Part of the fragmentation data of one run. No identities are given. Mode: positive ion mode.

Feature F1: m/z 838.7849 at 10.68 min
[92.980:11]
[159.972:11]
[204.957:11]
[226.953:100]
[361.949:11]
[362.921:26]
[391.286:12]
[430.917:40]
[457.295:11]
[488.816:11]
[498.909:16]
[564.456:11]
[566.893:13]
[567.898:12]
[634.879:13]
[635.225:11]
[683.506:11]
[702.868:20]
[775.544:11]
[817.542:11]
[835.567:16]
[836.557:25]

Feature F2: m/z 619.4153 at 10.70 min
[144.104:53]
[189.100:67]
[211.060:80]
[259.128:52]
[266.802:51]
[293.133:63]
[295.153:89]
[307.145:52]
[309.286:64]
[336.185:57]
[360.273:66]
[364.372:62]
[392.248:51]
[393.258:93]
[483.322:53]
[505.357:58]
[545.249:52]
[551.366:91]
[555.868:52]
[578.744:53]
[585.341:55]
[617.430:100]

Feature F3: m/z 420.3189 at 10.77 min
[119.085:38]
[122.059:100]
[127.151:53]
[145.945:43]
[150.032:40]
[181.193:40]
[195.128:39]
[201.080:38]
[216.926:39]
[217.101:36]
[226.950:57]
[267.124:36]
[317.239:42]
[325.161:38]
[360.319:55]
[413.921:39]
[415.786:38]
[417.324:62]
[417.378:37]
[417.760:38]
[418.253:37]
[418.320:41]

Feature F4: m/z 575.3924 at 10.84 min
[233.022:64]
[235.104:55]
[238.911:58]
[238.956:84]
[251.202:77]
[291.191:55]
[292.792:74]
[347.789:71]
[349.309:67]
[371.162:65]
[382.909:59]
[427.259:55]
[507.159:57]
[507.364:62]
[541.649:55]
[551.307:55]
[558.428:58]
[568.875:70]
[572.451:72]
[573.391:78]
[573.415:55]
[573.558:100]

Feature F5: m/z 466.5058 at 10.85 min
[146.123:44]
[155.133:52]
[194.877:43]
[200.012:42]
[244.890:41]
[244.971:49]
[265.964:67]
[285.254:52]
[295.310:63]
[300.884:50]
[305.298:40]
[319.996:40]
[367.391:51]
[380.371:44]
[400.815:47]
[422.358:44]
[454.265:59]
[462.429:49]
[463.442:100]
[464.249:53]
[464.511:58]

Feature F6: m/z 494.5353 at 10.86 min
[158.972:24]
[226.953:100]
[252.867:26]
[270.315:24]
[284.306:27]
[288.931:22]
[300.000:36]
[312.046:25]
[318.007:34]
[319.000:24]
[320.018:52]
[357.141:27]
[362.926:35]
[383.868:30]
[391.324:24]
[447.781:24]
[451.357:33]
[454.170:39]
[460.419:24]
[464.528:28]
[492.399:24]
[492.550:49]

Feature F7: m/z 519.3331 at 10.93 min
[173.159:48]
[174.121:49]
[200.953:56]
[226.958:51]
[263.135:55]
[270.319:100]
[271.325:47]
[337.847:40]
[376.236:41]
[381.295:53]
[386.970:46]
[394.405:60]
[481.378:42]
[481.813:51]
[498.490:56]
[513.397:47]
[516.346:42]
[516.379:45]
[516.450:41]
[516.848:43]
[517.344:47]
[517.448:68]

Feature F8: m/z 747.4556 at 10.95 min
[156.143:5]
[158.969:5]
[185.039:5]
[226.951:7]
[235.256:7]
[246.930:5]
[258.855:5]
[263.232:5]
[294.937:6]
[297.184:5]
[303.198:5]
[311.249:6]
[495.299:8]
[498.304:5]
[695.354:6]
[709.243:5]
[709.379:100]
[710.384:35]
[711.385:32]
[745.154:6]
[745.493:8]
[745.560:8]

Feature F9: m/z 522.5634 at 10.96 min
[184.893:19]
[187.942:17]
[252.962:17]
[270.024:17]
[292.295:17]
[296.115:22]
[320.866:62]
[322.876:17]
[335.258:20]
[352.900:21]
[369.232:18]
[389.873:19]
[452.134:17]
[454.969:19]
[480.518:34]
[489.802:19]
[517.736:17]
[519.367:100]
[519.553:20]
[520.371:78]
[520.477:22]
[520.591:27]

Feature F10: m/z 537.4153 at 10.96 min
[142.946:47]
[158.962:40]
[160.952:50]
[163.152:42]
[200.958:100]
[226.955:62]
[243.947:38]
[259.291:50]
[280.277:53]
[282.330:56]
[284.291:61]
[364.281:40]
[385.051:42]
[438.510:38]
[441.318:72]
[472.904:53]
[492.548:41]
[495.312:48]
[521.606:41]
[534.427:51]
[535.345:66]
[535.383:70]

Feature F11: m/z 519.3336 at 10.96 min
[107.089:72]
[158.966:76]
[183.054:46]
[192.186:47]
[226.954:55]
[270.320:100]
[320.680:55]
[336.922:53]
[377.740:51]
[384.336:47]
[419.320:63]
[453.319:52]
[453.476:51]
[471.317:46]
[509.805:47]
[516.265:54]
[516.375:76]
[516.505:78]
[517.251:57]
[517.377:90]
[517.422:78]
[517.526:47]

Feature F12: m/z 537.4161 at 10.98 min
[142.936:80]
[144.102:36]
[147.111:36]
[175.846:36]
[254.297:37]
[257.069:41]
[264.933:47]
[282.320:38]
[404.833:48]
[436.308:39]
[453.799:73]
[473.362:39]
[489.793:40]
[493.036:44]
[495.312:42]
[533.321:40]
[534.358:40]
[534.390:46]
[534.443:52]
[535.328:36]
[535.401:100]
[535.600:40]

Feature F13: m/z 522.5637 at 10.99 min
[90.980:21]
[173.086:23]
[184.891:35]
[205.102:25]
[226.960:24]
[236.042:24]
[251.156:21]
[254.284:23]
[270.325:25]
[320.866:52]
[330.846:19]
[378.866:21]
[386.873:23]
[388.848:24]
[451.081:37]
[480.508:35]
[484.193:26]
[513.867:20]
[519.363:100]
[519.432:20]
[520.361:43]
[520.586:33]

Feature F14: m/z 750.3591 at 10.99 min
[194.084:6]
[226.951:14]
[386.274:8]
[430.958:6]
[499.416:7]
[508.570:6]
[548.549:6]
[564.399:7]
[570.533:6]
[589.461:6]
[631.429:6]
[665.908:7]
[707.242:7]
[709.383:100]
[710.387:64]
[711.380:46]
[712.385:29]
[713.386:8]
[746.841:12]
[747.498:13]
[747.849:9]
[748.504:13]

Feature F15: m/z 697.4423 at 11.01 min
[192.128:28]
[207.099:27]
[216.919:30]
[226.951:100]
[235.129:28]
[257.136:30]
[284.132:27]
[417.216:27]
[440.968:29]
[463.428:36]
[479.916:27]
[566.877:32]
[589.432:28]
[615.383:28]
[618.473:30]
[638.555:30]
[661.771:36]
[664.415:33]
[665.601:28]
[694.392:32]
[695.237:41]
[695.467:46]

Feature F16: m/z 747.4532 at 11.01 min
[109.033:7]
[203.060:7]
[285.250:7]
[286.245:7]
[469.280:38]
[470.285:7]
[471.277:9]
[472.920:10]
[498.944:8]
[519.290:15]
[530.842:7]
[545.175:7]
[558.020:7]
[693.351:15]
[708.905:7]
[709.381:100]
[710.388:45]
[711.377:29]
[719.890:7]
[744.501:7]
[744.816:12]
[745.418:9]

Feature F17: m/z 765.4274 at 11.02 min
[158.967:8]
[226.954:21]
[242.932:7]
[277.124:9]
[293.136:7]
[315.184:8]
[345.222:7]
[357.141:9]
[372.164:8]
[430.922:8]
[510.804:8]
[566.884:10]
[574.400:8]
[608.844:9]
[614.366:8]
[644.523:7]
[694.392:10]
[697.486:100]
[698.490:26]
[704.533:12]
[742.487:7]
[763.518:13]

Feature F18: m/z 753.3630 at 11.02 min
[158.967:13]
[226.951:34]
[372.452:10]
[441.303:11]
[499.901:11]
[502.266:10]
[548.829:10]
[635.430:10]
[669.450:18]
[669.969:18]
[673.438:12]
[693.344:11]
[694.348:13]
[695.334:12]
[698.683:11]
[709.377:100]
[710.384:60]
[711.381:93]
[712.382:59]
[713.388:19]
[749.494:10]
[751.243:13]

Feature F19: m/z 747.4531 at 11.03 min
[164.921:12]
[226.959:13]
[273.147:6]
[308.195:7]
[335.252:7]
[355.278:6]
[424.279:6]
[439.783:6]
[469.282:18]
[484.308:7]
[519.292:10]
[523.736:9]
[572.490:7]
[625.432:7]
[693.355:15]
[694.466:6]
[708.279:6]
[709.382:100]
[709.643:7]
[710.385:32]
[711.385:24]
[744.815:10]

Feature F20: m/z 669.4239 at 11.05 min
[120.991:22]
[158.964:45]
[173.158:22]
[226.953:100]
[277.177:20]
[294.935:22]
[317.226:20]
[362.931:51]
[364.931:21]
[430.917:38]
[437.196:22]
[460.321:22]
[488.477:24]
[522.375:22]
[543.392:34]
[566.888:26]
[567.154:21]
[636.414:23]
[642.786:20]
[666.438:42]
[667.134:20]
[667.454:35]

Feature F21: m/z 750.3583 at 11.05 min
[135.123:5]
[164.920:7]
[224.059:4]
[236.149:4]
[353.158:4]
[371.181:5]
[430.912:5]
[519.354:4]
[694.352:6]
[707.367:8]
[709.380:100]
[710.383:28]
[711.381:37]
[712.387:25]
[713.398:7]
[736.601:4]
[746.523:6]
[746.837:6]
[747.500:10]
[747.865:4]
[748.507:9]
[748.579:8]

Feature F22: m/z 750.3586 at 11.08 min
[175.044:8]
[200.959:6]
[226.956:13]
[273.696:6]
[430.921:8]
[493.275:6]
[602.926:6]
[669.982:6]
[680.351:9]
[686.474:8]
[693.346:7]
[707.344:11]
[708.921:7]
[709.381:100]
[710.387:44]
[711.386:82]
[712.385:23]
[713.372:6]
[746.849:8]
[747.497:8]
[747.851:11]
[748.520:9]

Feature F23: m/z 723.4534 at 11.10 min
[233.116:36]
[362.927:40]
[379.273:30]
[430.115:36]
[453.387:31]
[495.303:32]
[517.106:34]
[531.341:60]
[567.888:31]
[605.411:50]
[605.866:33]
[606.428:42]
[659.366:30]
[685.377:93]
[685.439:100]
[686.446:34]
[710.134:32]
[719.462:32]
[719.510:42]
[720.476:46]
[720.568:34]
[721.478:94]

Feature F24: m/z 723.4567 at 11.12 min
[123.124:47]
[144.109:40]
[190.059:40]
[207.142:40]
[226.957:50]
[299.067:50]
[339.257:43]
[381.921:45]
[422.289:46]
[447.908:50]
[496.280:41]
[605.418:43]
[606.411:50]
[627.269:41]
[664.512:41]
[685.409:82]
[685.421:48]
[686.423:49]
[719.824:41]
[720.493:61]
[721.482:100]
[721.596:70]

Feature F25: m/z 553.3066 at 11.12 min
[142.943:5]
[209.028:5]
[235.064:7]
[235.141:6]
[253.061:6]
[289.186:5]
[308.107:5]
[349.070:6]
[352.901:5]
[355.439:5]
[417.163:5]
[441.221:13]
[494.889:6]
[497.278:100]
[498.283:42]
[510.488:7]
[550.481:7]
[550.619:8]
[550.705:5]
[550.859:6]
[551.370:32]
[551.448:6]

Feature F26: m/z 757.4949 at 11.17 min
[146.981:55]
[226.950:99]
[252.880:60]
[255.218:57]
[302.218:70]
[352.817:64]
[362.932:60]
[505.243:95]
[535.425:90]
[585.678:56]
[593.831:61]
[609.860:56]
[622.410:74]
[666.334:68]
[697.497:96]
[708.544:56]
[709.752:57]
[712.381:74]
[754.477:69]
[755.571:87]
[755.650:74]
[755.806:100]

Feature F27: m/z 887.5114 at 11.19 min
[226.951:32]
[319.167:23]
[326.825:17]
[376.244:21]
[392.177:25]
[469.289:25]
[498.322:18]
[523.107:19]
[524.486:18]
[539.400:20]
[545.249:20]
[631.330:100]
[632.333:30]
[659.364:71]
[660.379:33]
[675.474:17]
[725.513:30]
[728.551:17]
[747.479:25]
[765.619:17]
[815.557:17]
[885.643:18]

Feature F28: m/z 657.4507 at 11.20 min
[159.069:12]
[201.069:13]
[243.950:12]
[252.880:14]
[285.241:23]
[324.257:13]
[330.234:12]
[355.243:29]
[366.899:13]
[367.311:14]
[430.213:100]
[431.209:28]
[432.214:63]
[454.371:13]
[467.376:13]
[510.835:11]
[594.518:17]
[639.499:23]
[641.348:13]
[642.508:12]
[654.465:12]
[654.616:19]

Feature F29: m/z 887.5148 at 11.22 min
[226.958:14]
[343.179:10]
[347.107:16]
[365.116:11]
[405.148:15]
[469.273:15]
[497.292:12]
[523.507:11]
[600.299:10]
[631.330:100]
[632.342:38]
[633.337:14]
[659.362:61]
[660.365:14]
[661.375:12]
[725.515:38]
[726.520:20]
[727.522:11]
[884.614:13]
[885.514:11]
[885.589:12]
[885.636:13]

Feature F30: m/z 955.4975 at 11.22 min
[141.070:9]
[226.950:8]
[399.222:8]
[430.907:10]
[472.484:8]
[473.382:8]
[498.906:10]
[507.354:8]
[522.601:14]
[566.002:8]
[576.314:8]
[631.328:18]
[632.348:8]
[659.350:8]
[712.401:10]
[851.542:8]
[887.573:100]
[888.574:85]
[889.578:28]
[890.571:10]
[890.618:10]
[890.702:8]

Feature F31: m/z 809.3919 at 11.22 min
[146.120:61]
[164.917:30]
[167.790:30]
[170.085:29]
[175.147:36]
[232.912:29]
[245.114:31]
[270.988:28]
[272.972:34]
[321.179:33]
[433.224:28]
[496.289:28]
[498.891:28]
[506.313:32]
[541.338:34]
[555.226:100]
[556.234:60]
[564.417:32]
[569.448:33]
[581.237:78]
[589.779:34]
[807.534:34]

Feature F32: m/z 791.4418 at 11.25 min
[142.946:5]
[233.077:5]
[233.119:6]
[273.173:6]
[310.281:5]
[353.158:5]
[362.928:7]
[456.248:6]
[474.369:5]
[495.313:7]
[516.903:6]
[561.461:7]
[710.289:5]
[723.503:100]
[724.500:49]
[725.512:11]
[726.523:5]
[745.479:5]
[788.470:11]
[788.627:7]
[789.463:7]
[789.542:9]

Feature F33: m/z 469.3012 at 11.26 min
[89.009:35]
[172.110:29]
[183.004:44]
[189.163:32]
[200.948:40]
[246.156:35]
[318.009:40]
[330.184:33]
[432.194:31]
[440.868:39]
[466.311:42]
[466.366:35]
[466.535:100]
[466.817:57]
[467.235:36]
[467.313:29]
[467.372:19]
[467.534:73]
[467.562:55]
[467.787:28]

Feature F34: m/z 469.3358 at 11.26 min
[147.090:53]
[172.043:45]
[200.956:46]
[226.955:43]
[253.035:68]
[261.276:42]
[296.334:38]
[304.906:51]
[310.825:51]
[329.176:41]
[357.785:45]
[389.359:45]
[394.347:48]
[412.712:44]
[426.285:48]
[439.457:43]
[466.533:100]
[466.822:95]
[466.990:40]
[467.303:50]
[467.369:61]
[467.538:84]

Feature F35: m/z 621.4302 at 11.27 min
[139.040:49]
[148.932:44]
[211.062:64]
[226.949:45]
[284.297:42]
[295.184:45]
[301.212:42]
[311.305:83]
[351.208:42]
[393.276:44]
[394.268:82]
[407.276:58]
[478.365:65]
[508.376:53]
[510.373:42]
[547.392:56]
[550.474:84]
[591.879:53]
[604.463:100]
[618.324:53]
[618.429:45]
[619.473:67]

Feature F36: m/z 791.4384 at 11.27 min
[212.217:5]
[226.956:9]
[279.090:8]
[280.095:6]
[469.282:6]
[554.415:5]
[562.457:7]
[635.927:5]
[689.471:5]
[708.529:5]
[716.780:6]
[723.499:100]
[724.507:63]
[725.501:20]
[726.511:8]
[746.475:5]
[748.502:5]
[787.449:9]
[788.457:8]
[788.543:5]
[789.550:21]
[789.625:5]

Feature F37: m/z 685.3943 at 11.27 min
[158.964:23]
[235.092:15]
[252.118:14]
[355.252:21]
[358.142:14]
[394.237:26]
[430.213:100]
[431.216:45]
[432.207:56]
[507.355:15]
[550.481:26]
[592.485:15]
[605.425:32]
[606.425:14]
[621.482:39]
[622.439:17]
[643.456:19]
[681.603:19]
[683.442:23]
[683.510:18]
[683.523:35]
[683.599:16]

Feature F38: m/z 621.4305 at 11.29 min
[138.028:39]
[139.037:26]
[211.061:100]
[225.076:23]
[226.949:28]
[253.108:19]
[352.907:17]
[365.232:25]
[379.196:24]
[394.271:24]
[407.275:36]
[408.269:22]
[420.880:20]
[477.357:24]
[478.352:26]
[505.801:17]
[510.357:36]
[523.608:17]
[533.440:18]
[578.969:17]
[603.454:29]
[619.467:24]

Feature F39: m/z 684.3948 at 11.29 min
[225.038:10]
[225.070:13]
[226.952:10]
[231.203:10]
[243.925:10]
[267.118:11]
[285.244:18]
[291.190:10]
[351.253:12]
[381.269:16]
[407.269:12]
[430.211:100]
[431.215:32]
[432.213:22]
[543.643:11]
[550.484:18]
[588.420:14]
[592.470:10]
[604.559:10]
[605.416:23]
[621.470:15]
[682.479:14]

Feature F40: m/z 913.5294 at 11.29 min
[158.968:10]
[226.952:24]
[232.909:9]
[469.363:100]
[470.368:36]
[471.244:10]
[471.374:12]
[508.584:10]
[657.351:11]
[659.363:11]
[660.373:19]
[723.499:12]
[770.131:10]
[771.562:11]
[775.237:10]
[775.459:10]
[777.089:10]
[779.588:9]
[783.439:26]
[909.647:16]
[910.655:15]
[911.577:12]

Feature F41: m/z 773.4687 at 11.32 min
[109.075:15]
[158.965:27]
[226.951:48]
[308.261:15]
[313.275:17]
[315.918:18]
[362.933:25]
[363.940:17]
[461.701:15]
[477.346:15]
[497.310:100]
[498.305:28]
[498.899:41]
[517.280:55]
[518.277:29]
[566.893:18]
[634.880:21]
[657.200:15]
[671.435:15]
[740.394:15]
[770.440:16]
[771.490:31]

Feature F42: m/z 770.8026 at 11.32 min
[139.070:16]
[158.963:23]
[219.132:18]
[226.955:100]
[230.207:19]
[244.077:16]
[329.254:16]
[362.927:28]
[403.908:16]
[417.004:25]
[430.922:51]
[431.912:19]
[475.296:17]
[476.320:18]
[497.308:92]
[498.898:52]
[500.909:17]
[517.275:26]
[566.885:35]
[634.866:20]
[767.531:18]
[768.543:21]

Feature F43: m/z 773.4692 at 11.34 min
[138.090:16]
[158.965:38]
[226.951:100]
[278.148:17]
[313.272:28]
[329.016:14]
[353.176:14]
[362.925:25]
[399.063:14]
[420.233:15]
[430.913:50]
[497.304:87]
[498.904:41]
[512.437:16]
[517.279:50]
[545.165:16]
[566.886:20]
[634.866:26]
[635.880:25]
[637.467:15]
[769.535:16]
[771.604:20]

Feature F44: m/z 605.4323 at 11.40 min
[164.928:76]
[200.956:22]
[210.920:21]
[279.168:20]
[279.232:24]
[336.924:34]
[343.260:25]
[347.254:24]
[350.272:23]
[367.261:21]
[401.947:21]
[445.295:30]
[466.430:24]
[497.283:26]
[498.259:22]
[534.424:22]
[539.927:26]
[543.447:25]
[585.437:23]
[602.468:33]
[603.408:91]
[603.460:100]

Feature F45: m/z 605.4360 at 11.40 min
[149.129:23]
[164.923:31]
[171.148:22]
[226.950:25]
[235.141:22]
[277.220:20]
[289.169:22]
[294.948:20]
[323.878:19]
[336.933:24]
[375.322:23]
[467.238:24]
[497.270:33]
[518.325:23]
[532.337:24]
[537.401:19]
[546.421:25]
[571.841:20]
[586.999:24]
[602.474:29]
[603.409:100]
[603.459:61]

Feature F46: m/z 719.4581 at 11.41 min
[157.097:19]
[161.094:20]
[226.954:18]
[242.935:22]
[251.206:22]
[285.244:44]
[437.331:21]
[447.897:33]
[469.277:100]
[470.270:23]
[491.340:38]
[495.295:75]
[495.385:20]
[515.894:20]
[539.473:32]
[662.521:23]
[690.521:19]
[715.556:23]
[716.452:26]
[716.566:31]
[717.413:26]
[717.468:30]

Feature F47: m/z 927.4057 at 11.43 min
[158.966:14]
[219.102:8]
[393.323:8]
[433.175:7]
[469.277:10]
[470.274:10]
[495.292:9]
[496.305:8]
[509.272:23]
[510.272:14]
[535.289:9]
[536.294:7]
[723.502:100]
[724.510:56]
[724.601:15]
[725.509:30]
[726.529:8]
[745.487:22]
[791.492:8]
[792.481:9]
[881.454:30]
[882.447:16]

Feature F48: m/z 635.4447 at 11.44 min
[128.980:20]
[158.969:20]
[196.171:20]
[226.952:100]
[255.154:20]
[269.161:22]
[279.252:27]
[334.191:20]
[349.215:21]
[362.926:61]
[394.208:19]
[430.913:35]
[431.933:20]
[511.546:19]
[528.350:23]
[582.407:21]
[598.896:23]
[599.461:21]
[599.880:29]
[618.927:23]
[632.443:27]
[633.417:54]

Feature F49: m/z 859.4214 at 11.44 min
[151.077:3]
[211.206:2]
[247.028:3]
[285.243:3]
[294.941:4]
[317.176:3]
[333.203:3]
[335.153:2]
[362.206:3]
[407.175:3]
[469.281:11]
[470.290:4]
[471.278:2]
[558.282:3]
[567.314:3]
[606.253:3]
[723.500:100]
[724.504:41]
[725.508:19]
[726.515:3]
[752.585:3]
[857.607:3]

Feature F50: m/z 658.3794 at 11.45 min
[158.976:5]
[309.209:5]
[316.191:5]
[321.240:4]
[334.202:5]
[358.146:5]
[394.240:20]
[395.240:9]
[395.283:7]
[430.213:100]
[431.215:26]
[432.211:24]
[505.357:4]
[540.436:6]
[549.393:5]
[574.482:6]
[575.481:6]
[591.405:5]
[620.418:5]
[655.503:6]
[656.392:6]
[656.543:4]

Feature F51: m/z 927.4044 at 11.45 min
[158.965:9]
[226.949:22]
[259.078:13]
[285.243:8]
[299.071:12]
[305.131:8]
[333.239:8]
[469.279:19]
[492.430:8]
[495.285:12]
[509.261:11]
[535.291:9]
[723.500:100]
[724.503:51]
[725.513:11]
[745.475:18]
[746.488:8]
[881.459:21]
[882.472:9]
[883.465:9]
[924.702:10]
[925.657:11]

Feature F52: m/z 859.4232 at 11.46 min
[145.050:3]
[193.200:3]
[222.120:3]
[226.956:3]
[285.240:3]
[286.239:3]
[315.194:3]
[354.307:3]
[447.287:3]
[469.280:11]
[495.291:5]
[495.586:4]
[496.302:4]
[548.861:3]
[621.524:3]
[723.499:100]
[724.507:54]
[725.501:24]
[745.492:3]
[770.876:3]
[783.364:3]
[793.546:3]

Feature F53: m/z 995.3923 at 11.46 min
[216.937:7]
[226.955:10]
[385.191:8]
[469.266:9]
[491.256:10]
[509.256:8]
[535.290:12]
[619.209:10]
[659.386:8]
[671.404:8]
[723.498:100]
[724.500:63]
[725.513:9]
[726.507:9]
[745.490:8]
[797.650:8]
[813.461:12]
[867.658:8]
[946.760:8]
[949.456:15]
[950.456:10]
[991.625:13]

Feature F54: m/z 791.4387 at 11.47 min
[211.207:2]
[215.144:2]
[226.954:2]
[259.078:5]
[285.244:4]
[299.073:2]
[469.279:6]
[470.280:5]
[495.294:9]
[495.381:2]
[563.469:2]
[723.503:100]
[723.608:3]
[724.506:49]
[724.645:2]
[725.512:12]
[726.506:4]
[745.479:4]
[789.478:4]
[789.545:5]

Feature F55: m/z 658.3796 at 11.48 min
[145.069:7]
[165.092:7]
[173.151:8]
[191.150:8]
[252.880:7]
[309.283:7]
[312.286:7]
[326.326:8]
[394.236:38]
[395.246:20]
[430.211:100]
[431.214:29]
[432.212:19]
[433.214:8]
[486.307:8]
[504.566:9]
[532.040:8]
[574.479:13]
[575.473:9]
[655.452:12]
[656.422:15]
[656.474:12]

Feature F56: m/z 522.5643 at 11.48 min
[166.920:42]
[184.888:56]
[221.122:48]
[226.967:69]
[254.295:41]
[269.302:62]
[270.321:53]
[271.235:44]
[271.321:46]
[300.012:47]
[385.293:42]
[388.842:44]
[453.206:43]
[457.291:44]
[476.191:44]
[483.327:41]
[490.441:41]
[519.465:49]
[519.554:41]
[520.428:47]
[520.470:100]
[520.586:67]

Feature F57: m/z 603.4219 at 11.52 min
[170.025:30]
[205.082:36]
[206.203:29]
[210.091:29]
[226.956:50]
[258.257:31]
[275.199:30]
[291.194:100]
[294.946:30]
[313.208:34]
[315.194:29]
[417.293:34]
[429.343:31]
[530.401:31]
[558.979:30]
[564.412:29]
[600.290:32]
[600.358:30]
[600.420:35]
[601.297:32]
[601.456:54]
[601.510:66]

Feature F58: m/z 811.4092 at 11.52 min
[145.928:19]
[200.953:18]
[270.983:31]
[278.215:24]
[329.029:25]
[347.228:22]
[553.228:27]
[555.224:70]
[556.210:23]
[557.220:29]
[557.277:19]
[581.240:30]
[583.253:60]
[584.263:62]
[705.417:20]
[724.513:27]
[747.527:29]
[748.142:20]
[749.512:57]
[798.707:19]
[809.449:100]
[809.646:23]

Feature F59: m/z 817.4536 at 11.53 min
[114.934:9]
[158.962:8]
[185.036:7]
[243.111:7]
[362.920:9]
[469.323:8]
[495.297:26]
[496.297:16]
[497.300:7]
[529.357:9]
[558.217:8]
[629.452:12]
[679.784:8]
[749.520:100]
[750.517:35]
[751.524:26]
[771.490:19]
[772.524:8]
[773.536:8]
[813.457:12]
[814.464:11]
[815.058:12]

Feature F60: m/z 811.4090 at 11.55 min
[146.115:25]
[270.992:23]
[271.980:15]
[273.206:13]
[329.036:19]
[375.254:15]
[501.357:18]
[540.224:13]
[553.203:12]
[555.222:100]
[557.236:24]
[557.294:12]
[581.235:20]
[583.254:47]
[584.289:14]
[585.250:22]
[644.231:18]
[699.105:13]
[739.470:13]
[749.512:25]
[809.447:61]
[809.507:19]

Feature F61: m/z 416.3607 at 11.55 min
[245.136:78]
[319.196:100]
[340.321:88]
[349.186:62]
[413.280:77]
[414.267:70]

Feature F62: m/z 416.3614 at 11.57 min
[161.099:43]
[164.127:54]
[171.133:54]
[214.013:46]
[218.917:45]
[229.170:44]
[248.852:43]
[282.083:54]
[289.193:74]
[303.205:45]
[339.382:43]
[341.784:50]
[349.186:44]
[373.166:48]
[384.216:65]
[413.271:76]
[414.272:100]

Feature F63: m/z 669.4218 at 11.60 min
[218.099:29]
[226.958:88]
[260.861:27]
[294.933:27]
[362.927:43]
[413.233:29]
[445.291:27]
[467.041:39]
[484.421:30]
[507.435:28]
[536.413:32]
[544.348:27]
[593.812:29]
[601.475:27]
[603.456:100]
[630.897:36]
[637.493:29]
[664.943:33]
[666.684:35]
[666.718:30]
[667.363:39]
[667.590:35]

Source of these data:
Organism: Cyanobacteria
MS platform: maXis
Preparation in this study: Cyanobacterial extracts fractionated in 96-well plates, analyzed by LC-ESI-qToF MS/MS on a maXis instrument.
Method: LC-ESI-qToF MS/MS, maXis
Data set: Cyanobacteria
Accession: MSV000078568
